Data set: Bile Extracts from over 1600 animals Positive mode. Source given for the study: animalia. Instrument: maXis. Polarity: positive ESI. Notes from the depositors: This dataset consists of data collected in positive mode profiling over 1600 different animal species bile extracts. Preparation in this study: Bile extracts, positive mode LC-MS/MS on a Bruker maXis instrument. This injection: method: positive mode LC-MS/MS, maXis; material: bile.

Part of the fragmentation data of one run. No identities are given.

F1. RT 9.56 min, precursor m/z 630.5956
m/z	相対強度
350.312	14.3
378.343	15.7
379.353	7.4
560.493	44.0
561.504	34.5
562.520	40.1
563.517	19.3
596.545	11.2
597.561	7.3
598.566	100.0
599.570	39.8
600.565	18.2
628.565	10.7
630.590	98.1

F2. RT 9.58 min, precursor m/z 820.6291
m/z	相対強度
107.085	5.7
158.968	20.4
216.924	17.5
226.950	9.3
252.271	5.9
264.271	17.8
461.175	6.6
613.474	6.6
666.483	5.8
685.524	5.2
725.568	4.8
753.545	9.5
754.501	5.5
820.624	100.0

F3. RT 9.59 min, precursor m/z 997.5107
m/z	相対強度
146.975	6.2
216.922	7.6
226.953	12.2
542.429	6.3
542.483	20.5
543.500	10.1
666.490	39.8
667.407	5.5
667.478	27.4
725.557	100.0
726.560	46.6
727.565	14.6
793.566	6.6
795.630	5.9

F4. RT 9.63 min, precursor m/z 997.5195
m/z	相対強度
158.965	10.4
200.955	8.5
225.111	8.1
226.953	14.2
437.187	7.8
542.465	18.1
542.492	19.2
543.489	8.0
666.486	63.7
667.481	29.2
725.422	8.8
725.555	100.0
726.554	42.0
727.559	10.5

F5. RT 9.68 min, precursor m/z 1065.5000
m/z	相対強度
158.964	5.9
184.074	6.6
226.948	14.2
666.372	5.6
666.473	33.3
667.475	9.7
668.489	10.3
725.554	100.0
726.417	6.9
726.547	34.1
727.505	10.1
727.564	10.7
793.501	5.7
794.551	8.8

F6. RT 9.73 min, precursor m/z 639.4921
m/z	相対強度
132.011	6.4
200.952	7.2
228.956	5.3
283.260	16.7
311.284	18.6
574.500	22.0
639.492	100.0

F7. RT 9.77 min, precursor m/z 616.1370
m/z	相対強度
167.055	14.7
239.095	8.7
240.092	11.4
241.092	13.2
287.008	11.1
299.064	10.4
300.060	12.0
301.054	14.8
302.062	9.0
356.071	16.1
357.069	24.1
358.068	20.6
359.064	9.6
616.138	100.0

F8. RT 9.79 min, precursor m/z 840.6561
m/z	相対強度
158.963	5.3
184.076	1.9
216.920	1.4
226.950	6.5
244.983	1.0
264.260	1.2
352.905	0.9
430.882	0.9
430.914	1.3
639.478	2.6
666.481	1.8
784.437	1.1
836.662	1.3
840.651	100.0

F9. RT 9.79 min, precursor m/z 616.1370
m/z	相対強度
167.056	20.4
239.093	13.1
240.088	13.6
241.090	20.4
242.098	14.2
287.009	15.9
300.058	18.7
301.053	22.5
356.062	12.9
357.071	27.4
358.068	24.2
359.065	16.7
420.992	15.6
616.141	100.0

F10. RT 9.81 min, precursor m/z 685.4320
m/z	相対強度
685.433	100.0

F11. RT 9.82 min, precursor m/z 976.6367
m/z	相対強度
158.968	9.7
226.951	40.6
294.935	5.6
311.147	4.6
316.263	5.9
430.904	6.1
639.485	5.5
685.393	4.9
840.401	4.4
840.473	5.6
840.652	100.0
841.543	8.1
841.657	52.6
842.647	17.3

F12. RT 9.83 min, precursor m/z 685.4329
m/z	相対強度
685.433	100.0

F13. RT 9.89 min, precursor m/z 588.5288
m/z	相対強度
121.083	2.7
588.531	100.0

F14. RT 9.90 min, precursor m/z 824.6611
m/z	相対強度
184.067	3.9
216.922	6.9
226.961	5.9
264.282	3.8
282.273	5.3
542.499	5.8
648.608	3.8
666.452	3.7
685.369	6.6
685.445	22.0
686.435	10.5
687.434	3.9
822.649	4.8
824.654	100.0

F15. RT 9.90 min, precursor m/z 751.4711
m/z	相対強度
184.073	18.2
388.233	5.9
544.267	13.1
615.378	10.7
615.502	100.0
616.499	40.6
617.496	10.0
623.506	7.0
685.431	40.0
685.613	6.3
686.389	10.1
686.454	10.7
687.417	7.6
709.392	6.9

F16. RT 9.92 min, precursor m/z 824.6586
m/z	相対強度
203.053	3.4
226.919	3.0
252.272	3.1
264.272	8.5
282.285	3.0
305.973	2.9
628.575	3.2
648.628	3.7
685.388	4.9
685.448	5.4
686.416	5.9
755.496	3.0
822.661	2.9
824.652	100.0

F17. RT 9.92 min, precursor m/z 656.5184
m/z	相対強度
336.303	9.1
364.339	4.8
588.420	12.6
588.525	100.0
589.380	6.3
589.481	31.5
589.535	46.8
590.447	6.4
590.514	10.1
596.542	4.1
598.581	4.9
624.546	5.5
624.583	10.6
625.597	10.3

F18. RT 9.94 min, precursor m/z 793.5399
m/z	相対強度
130.051	10.9
130.067	20.2
146.985	30.2
158.964	30.2
184.072	14.3
226.951	22.7
542.490	100.0
543.491	37.4
588.534	12.6
666.482	77.7
667.487	37.0
725.453	9.3
725.556	55.2
726.544	30.6

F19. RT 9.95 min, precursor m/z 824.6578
m/z	相対強度
158.969	3.4
226.946	3.2
264.267	10.4
300.294	3.9
542.506	2.6
588.514	3.1
628.595	2.8
648.634	2.5
685.435	7.3
686.452	3.1
808.657	2.2
822.523	2.7
822.648	15.2
824.657	100.0

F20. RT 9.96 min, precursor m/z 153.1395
m/z	相対強度
96.080	14.3
108.072	6.6
125.114	10.7
153.141	100.0

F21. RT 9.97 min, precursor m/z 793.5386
m/z	相対強度
146.981	34.5
158.957	8.3
520.509	8.1
542.397	10.7
542.487	100.0
543.492	42.3
544.496	9.5
666.479	97.8
667.487	35.9
668.494	9.2
725.549	68.3
726.513	16.5
726.562	28.9
727.565	9.0

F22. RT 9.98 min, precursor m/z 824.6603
m/z	相対強度
184.073	3.8
226.944	8.5
252.268	4.6
264.272	43.0
265.227	4.2
282.283	4.1
616.565	4.1
628.530	4.5
628.587	4.0
629.595	5.2
646.617	7.7
808.638	4.1
822.638	57.4
824.661	100.0

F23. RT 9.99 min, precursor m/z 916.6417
m/z	相対強度
158.965	8.2
226.953	21.2
613.546	6.2
666.444	4.1
667.500	4.0
725.548	4.1
784.481	3.9
848.552	12.8
848.654	100.0
849.496	5.3
849.662	56.9
850.660	20.4
851.674	10.7
872.650	3.5

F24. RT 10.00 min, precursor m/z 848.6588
m/z	相対強度
146.993	0.9
158.966	2.5
188.072	0.7
200.957	0.8
226.953	2.6
641.505	0.9
642.510	0.7
666.485	1.6
686.620	0.8
725.556	1.7
784.399	0.8
784.472	2.3
785.494	0.7
848.658	100.0

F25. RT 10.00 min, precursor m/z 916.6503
m/z	相対強度
158.963	5.4
226.952	7.6
725.566	4.3
784.486	3.4
848.657	100.0
849.664	48.1
850.671	18.6
851.684	4.8

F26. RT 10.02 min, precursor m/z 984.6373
m/z	相対強度
226.941	7.5
784.480	4.3
848.479	3.7
848.662	100.0
849.535	3.6
849.656	38.0
850.665	14.0
851.680	6.2

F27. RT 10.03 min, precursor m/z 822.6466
m/z	相対強度
158.971	3.1
184.067	1.0
226.955	2.8
252.265	2.0
264.269	9.1
282.270	1.8
484.305	1.7
542.490	1.3
616.595	1.3
628.610	4.3
639.607	1.1
646.604	1.5
808.640	1.5
822.644	100.0

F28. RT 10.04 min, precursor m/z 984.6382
m/z	相対強度
226.958	9.4
726.557	3.3
848.485	3.0
848.665	100.0
849.498	3.3
849.560	6.3
849.661	55.9
850.661	16.8
851.621	3.7
851.669	3.8

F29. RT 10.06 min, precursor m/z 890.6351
m/z	相対強度
822.488	6.0
822.647	100.0
823.449	3.6
823.650	54.4
824.651	30.2
825.606	4.1
825.658	4.6
844.616	4.8

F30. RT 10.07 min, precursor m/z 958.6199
m/z	相対強度
158.966	4.0
226.955	5.3
420.873	3.1
822.441	3.8
822.500	4.8
822.645	100.0
823.464	4.0
823.647	55.4
824.661	23.3
825.652	7.7

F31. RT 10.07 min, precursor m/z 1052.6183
m/z	相対強度
158.970	8.1
226.952	6.9
666.489	7.4
725.552	7.6
848.478	11.6
848.668	100.0
849.493	8.1
849.661	48.4
850.616	9.5
850.676	17.9
870.594	12.7
870.654	14.4
871.619	9.6
871.662	10.9

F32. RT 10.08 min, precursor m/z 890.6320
m/z	相対強度
226.951	6.1
822.642	100.0
823.649	48.9
824.649	16.5
825.662	4.7

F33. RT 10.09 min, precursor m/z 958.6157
m/z	相対強度
226.950	6.8
666.462	3.1
822.642	100.0
823.508	5.6
823.645	46.3
824.508	3.1
824.657	19.8
825.678	5.2

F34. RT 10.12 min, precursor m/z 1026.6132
m/z	相対強度
158.967	10.6
218.927	5.6
226.948	18.9
822.454	6.7
822.524	16.9
822.646	100.0
823.532	13.2
823.641	46.8
824.652	23.2
844.565	6.0
844.617	16.6
845.578	7.3
845.638	11.9
846.643	6.5

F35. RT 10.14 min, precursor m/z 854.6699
m/z	相対強度
146.987	4.2
263.204	5.1
543.502	4.7
666.435	4.8
725.548	5.2
784.475	23.7
785.479	10.9
786.484	8.9
850.559	7.2
850.664	24.0
851.574	4.3
851.658	20.8
852.684	7.3
854.663	100.0

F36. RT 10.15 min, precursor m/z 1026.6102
m/z	相対強度
134.998	5.8
158.957	6.8
216.918	4.8
226.953	17.8
725.571	8.9
822.396	6.0
822.524	5.4
822.649	100.0
823.643	50.4
824.633	10.9
844.513	4.5
844.633	10.9
845.533	4.1
845.613	7.3

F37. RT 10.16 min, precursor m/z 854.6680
m/z	相対強度
146.979	5.4
208.896	2.7
666.475	6.1
667.499	3.4
725.538	3.1
784.485	12.0
785.427	7.2
785.505	10.3
850.659	14.9
851.505	5.1
851.637	6.8
851.681	6.5
852.660	3.3
854.672	100.0

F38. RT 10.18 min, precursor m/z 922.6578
m/z	相対強度
225.045	9.0
666.477	10.6
667.471	9.8
667.516	12.3
725.515	13.5
725.554	23.5
784.487	23.3
850.671	12.0
851.690	15.7
854.667	100.0
855.683	66.8
856.611	10.4
856.676	18.1
918.667	10.9

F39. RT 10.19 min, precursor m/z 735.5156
m/z	相対強度
667.526	100.0
668.440	6.1
668.529	48.9
669.527	10.2

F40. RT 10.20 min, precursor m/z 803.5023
m/z	相対強度
252.271	3.8
264.271	18.2
602.583	4.0
667.362	4.6
667.526	100.0
668.442	5.5
668.528	41.6
669.536	10.9

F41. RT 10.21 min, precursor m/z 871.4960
m/z	相対強度
158.966	79.2
159.971	5.3
226.952	100.0
227.964	5.3
298.156	4.8
667.531	33.7
668.538	21.6
669.535	4.1
806.612	5.6
806.658	12.3

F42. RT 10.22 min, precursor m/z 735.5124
m/z	相対強度
667.527	100.0
668.400	3.0
668.532	46.9
669.531	10.9

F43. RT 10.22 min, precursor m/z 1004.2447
m/z	相対強度
158.965	4.2
226.953	22.4
294.937	3.2
299.054	4.4
301.058	4.2
355.072	8.8
356.074	5.4
357.068	8.8
359.030	3.1
371.098	4.6
372.096	2.8
373.095	3.9
431.093	2.8
1004.248	100.0

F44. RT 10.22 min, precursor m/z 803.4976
m/z	相対強度
184.079	3.2
264.265	12.1
265.271	3.2
667.379	4.5
667.525	100.0
668.529	52.3
669.527	9.9

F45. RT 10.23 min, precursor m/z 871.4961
m/z	相対強度
158.939	15.9
158.965	100.0
226.950	95.3
227.955	9.8
619.451	8.1
667.431	7.6
667.488	26.0
667.529	34.8
668.492	8.1
668.541	10.7
806.640	15.1
807.661	4.2

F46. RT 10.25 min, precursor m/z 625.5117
m/z	相対強度
200.955	6.2
264.271	12.9
283.246	6.5
311.279	7.7
312.283	6.8
340.360	13.8
341.367	7.0
413.978	8.5
415.961	6.8
540.007	14.5
622.022	60.9
623.017	32.9
624.004	9.0
625.513	100.0

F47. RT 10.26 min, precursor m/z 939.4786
m/z	相対強度
158.967	42.6
226.952	100.0
227.937	3.5
227.957	3.8
290.041	3.3
294.941	4.9
308.036	3.8
326.063	10.8
667.529	9.4
855.665	3.1
936.548	3.2

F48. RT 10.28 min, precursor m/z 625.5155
m/z	相対強度
164.915	3.0
264.256	7.2
265.269	3.6
311.295	10.9
340.354	7.0
393.957	2.8
413.992	3.4
540.005	3.7
621.916	3.6
621.964	10.6
622.028	41.1
623.031	11.6
623.380	3.5
625.510	100.0

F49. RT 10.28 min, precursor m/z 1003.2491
m/z	相対強度
158.966	7.3
226.950	33.4
294.922	5.2
294.947	5.1
299.070	7.1
355.071	15.7
356.075	11.8
357.069	6.8
359.034	9.2
373.085	8.2
374.091	4.7
431.084	5.7
727.568	4.9
1003.250	100.0

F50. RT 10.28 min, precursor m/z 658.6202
m/z	相対強度
336.296	17.0
364.332	11.6
365.332	8.5
378.351	16.9
379.344	6.6
591.494	19.0
592.502	9.6
598.567	13.3
624.577	7.7
626.592	61.6
627.596	38.5
628.612	11.7
656.626	8.9
658.622	100.0

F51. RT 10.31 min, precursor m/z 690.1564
m/z	相対強度
167.055	10.4
239.090	8.2
241.094	13.1
356.062	8.8
359.033	10.4
360.033	7.2
361.031	20.7
362.024	8.0
618.518	14.6
619.497	7.4
625.421	9.6
625.519	100.0
626.504	23.0
690.163	70.1

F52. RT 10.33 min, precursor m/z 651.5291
m/z	相対強度
252.271	4.7
264.267	34.2
282.245	5.5
651.535	100.0

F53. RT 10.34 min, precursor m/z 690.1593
m/z	相対強度
167.057	8.5
239.095	8.1
319.229	8.1
356.063	7.6
359.031	7.1
362.022	7.6
618.471	7.8
618.533	8.8
625.514	100.0
626.465	6.5
626.527	24.9
686.438	10.8
687.446	6.2
690.157	32.1

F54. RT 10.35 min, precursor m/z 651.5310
m/z	相対強度
226.954	6.4
264.268	10.9
265.266	4.0
282.258	6.6
282.283	5.2
651.529	100.0

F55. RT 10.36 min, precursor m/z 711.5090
m/z	相対強度
193.111	5.9
495.231	5.5
625.470	5.9
643.335	5.5
643.407	10.6
643.533	100.0
644.529	39.3
645.514	20.3

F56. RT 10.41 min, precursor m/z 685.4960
m/z	相対強度
167.059	13.6
225.040	10.8
239.097	17.0
240.100	4.6
285.010	6.8
299.060	9.6
355.068	10.1
356.057	5.2
359.027	25.9
360.029	7.6
429.087	8.3
617.506	100.0
618.510	42.0
619.500	6.2

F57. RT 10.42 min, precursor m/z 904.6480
m/z	相対強度
135.003	6.1
175.964	6.9
216.923	11.7
226.952	15.7
311.015	4.8
836.483	9.6
836.654	100.0
837.404	7.8
837.520	9.4
837.662	62.3
838.523	6.9
838.656	28.0
839.669	10.4
840.693	4.7

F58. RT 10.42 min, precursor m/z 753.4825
m/z	相対強度
184.072	10.7
185.112	3.9
306.246	6.3
339.290	4.6
361.268	7.9
370.357	3.9
455.346	4.0
617.503	100.0
618.356	6.0
618.506	46.8
619.512	9.9
620.514	5.7
626.512	5.2
711.384	4.6

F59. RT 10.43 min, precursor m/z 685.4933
m/z	相対強度
167.053	5.5
225.046	8.5
239.093	15.4
285.011	5.0
299.056	8.6
313.273	7.0
355.072	16.9
359.025	30.4
361.026	6.6
419.985	5.3
429.068	8.1
617.507	100.0
618.508	57.3
619.511	14.1

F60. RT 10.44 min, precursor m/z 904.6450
m/z	相対強度
226.951	7.6
836.654	100.0
837.477	3.1
837.574	11.8
837.666	51.2
838.588	7.2
838.665	17.7
839.676	8.6
858.636	3.9
902.619	3.1
